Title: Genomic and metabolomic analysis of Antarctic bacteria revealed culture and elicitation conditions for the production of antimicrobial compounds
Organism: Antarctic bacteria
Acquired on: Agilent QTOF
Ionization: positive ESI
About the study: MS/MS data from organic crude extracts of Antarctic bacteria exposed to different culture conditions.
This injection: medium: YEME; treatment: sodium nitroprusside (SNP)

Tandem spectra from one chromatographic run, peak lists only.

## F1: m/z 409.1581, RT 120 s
MZ,norm. int.
137.060,1.000
169.083,0.249
180.042,0.488
221.093,0.200
226.078,0.434
232.159,0.258
251.102,0.219
264.106,0.367
378.141,0.315
379.155,0.247
391.271,0.670
392.256,0.518
392.283,0.199
392.365,0.173

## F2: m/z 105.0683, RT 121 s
MZ,norm. int.
53.031,0.110
65.029,0.069
76.925,0.116
77.030,1.000
78.034,0.116
79.045,0.946
103.043,0.230

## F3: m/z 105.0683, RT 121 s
MZ,norm. int.
50.006,0.105
51.014,1.000
52.020,0.311
53.031,0.214
55.009,0.050
63.017,0.114
64.020,0.090
65.029,0.095
77.029,0.212

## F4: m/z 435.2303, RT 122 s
MZ,norm. int.
126.039,0.522
140.094,0.558
155.126,1.000
185.126,0.436
235.163,0.452
279.096,0.836
282.128,0.511
325.233,0.509
335.151,0.583
371.171,0.357
433.321,0.739

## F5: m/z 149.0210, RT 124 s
MZ,norm. int.
71.010,0.110
79.058,0.187
92.060,0.267
94.024,0.135
94.071,0.256
95.084,0.220
105.067,0.185
107.046,0.096
107.060,0.144
109.059,0.108
121.045,0.130
123.076,0.100
133.011,0.105
149.024,1.000

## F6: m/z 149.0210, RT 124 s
MZ,norm. int.
65.040,1.000
66.042,0.395
70.061,0.226
79.051,0.302
81.959,0.267
91.052,0.215
93.036,0.752
93.065,0.221
94.038,0.295
105.066,0.266
119.084,0.180
121.024,0.355
122.033,0.203
149.022,0.608

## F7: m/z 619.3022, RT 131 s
MZ,norm. int.
69.033,0.022
239.081,0.009
266.098,0.014
371.183,0.010
384.197,0.013
419.251,0.020
424.185,0.009
491.200,0.012
499.352,0.020
509.046,0.011
511.232,0.009
575.355,0.010
575.733,0.025
619.306,1.000

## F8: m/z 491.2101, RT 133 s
MZ,norm. int.
72.081,0.049
151.077,0.026
155.011,0.026
295.135,0.024
347.215,0.032
391.159,0.035
391.176,0.034
392.156,0.031
394.213,0.043
422.216,0.027
435.156,0.079
465.288,0.047
466.284,0.039
491.216,1.000

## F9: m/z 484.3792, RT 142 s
MZ,norm. int.
73.066,0.240
133.093,0.059
177.113,0.256
229.214,0.318
326.865,0.164
328.691,0.054
423.318,0.102
467.359,1.000
468.353,0.459
468.379,0.230

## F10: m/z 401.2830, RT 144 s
MZ,norm. int.
401.288,1.000

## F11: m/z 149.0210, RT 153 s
MZ,norm. int.
65.056,1.000
91.070,0.072
93.053,0.552
94.058,0.058
109.050,0.127
121.051,0.349
123.078,0.146

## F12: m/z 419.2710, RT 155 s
MZ,norm. int.
133.086,0.013
195.117,0.012
229.145,0.018
229.213,0.006
317.179,0.016
389.134,0.020
416.727,0.015
419.276,1.000

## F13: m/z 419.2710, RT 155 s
MZ,norm. int.
57.068,0.025
71.046,0.053
86.102,0.022
87.043,0.016
89.055,0.015
140.066,0.016
233.188,0.011
239.016,0.015
261.151,0.013
275.168,0.015
293.130,0.012
303.155,0.011
365.189,0.016
419.274,1.000

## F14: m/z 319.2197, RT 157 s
MZ,norm. int.
57.068,0.120
133.081,0.109
133.101,0.133
151.033,0.054
191.172,0.118
209.140,0.013
300.908,0.165
319.221,1.000

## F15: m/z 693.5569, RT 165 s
MZ,norm. int.
262.177,0.009
677.910,0.006
693.566,1.000

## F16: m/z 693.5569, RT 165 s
MZ,norm. int.
66.087,0.006
140.068,0.008
149.132,0.006
174.132,0.009
238.213,0.008
293.199,0.017
554.502,0.011
603.374,0.010
693.565,1.000

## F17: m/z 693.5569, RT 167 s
MZ,norm. int.
691.450,0.005
693.565,1.000

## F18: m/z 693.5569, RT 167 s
MZ,norm. int.
388.055,0.007
552.489,0.008
552.517,0.012
693.565,1.000

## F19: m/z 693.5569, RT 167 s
MZ,norm. int.
59.046,0.012
80.021,0.008
150.087,0.007
317.166,0.008
413.263,0.013
439.324,0.018
513.341,0.013
533.086,0.009
543.377,0.006
548.298,0.012
558.301,0.007
639.385,0.017
689.639,0.009
693.564,1.000

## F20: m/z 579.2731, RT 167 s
MZ,norm. int.
194.110,0.010
207.131,0.007
222.072,0.025
257.083,0.006
301.105,0.013
359.255,0.022
421.292,0.007
438.183,0.007
462.361,0.013
487.250,0.066
576.296,0.006
576.537,0.007
579.277,1.000

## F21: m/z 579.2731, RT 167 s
MZ,norm. int.
59.047,0.051
81.020,0.043
131.961,0.031
147.999,0.038
267.169,0.026
315.328,0.030
327.342,0.032
442.933,0.046
487.258,0.083
488.249,0.054
490.258,0.028
561.263,0.166
562.266,0.028
579.274,1.000

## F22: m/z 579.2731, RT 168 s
MZ,norm. int.
59.047,0.691
81.019,0.587
83.047,0.626
85.097,0.510
94.025,0.559
103.042,0.846
219.175,0.660
223.155,0.601
287.063,0.529
327.221,0.459
370.177,0.581
411.141,0.521
487.247,1.000
579.273,0.766

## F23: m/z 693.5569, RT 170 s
MZ,norm. int.
503.717,0.009
693.567,1.000

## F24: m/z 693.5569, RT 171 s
MZ,norm. int.
169.044,0.008
634.342,0.005
639.360,0.006
693.565,1.000

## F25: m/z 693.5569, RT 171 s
MZ,norm. int.
83.080,0.022
109.102,0.016
166.058,0.015
240.240,0.009
284.814,0.009
287.118,0.034
403.160,0.015
409.282,0.009
481.212,0.013
582.232,0.009
639.394,0.008
641.389,0.009
689.259,0.008
693.564,1.000

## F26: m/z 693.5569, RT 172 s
MZ,norm. int.
137.073,0.008
206.084,0.014
206.958,0.005
309.274,0.008
447.318,0.007
547.294,0.017
558.302,0.016
568.958,0.021
590.970,0.008
659.110,0.021
667.261,0.014
690.919,0.006
693.563,1.000

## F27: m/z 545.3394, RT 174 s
MZ,norm. int.
67.051,0.029
69.065,0.020
117.031,0.063
238.108,0.024
289.118,0.025
302.230,0.016
325.216,0.018
389.210,0.017
390.206,0.042
433.221,0.014
433.293,0.018
443.304,0.019
527.267,0.017
545.342,1.000

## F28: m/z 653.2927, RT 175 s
MZ,norm. int.
57.071,0.015
82.071,0.014
162.016,0.007
369.306,0.006
595.403,0.008
637.271,0.012
650.837,0.007
651.260,0.008
653.300,1.000

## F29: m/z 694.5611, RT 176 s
MZ,norm. int.
87.045,0.025
326.147,0.018
413.269,0.019
440.315,0.011
521.058,0.006
582.372,0.009
602.370,0.008
632.279,0.009
676.535,0.014
690.347,0.011
694.564,1.000

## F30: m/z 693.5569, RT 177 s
MZ,norm. int.
283.264,0.012
303.114,0.031
316.931,0.013
409.289,0.013
413.282,0.014
437.311,0.010
553.499,0.018
639.372,0.023
677.533,0.009
690.341,0.008
693.565,1.000
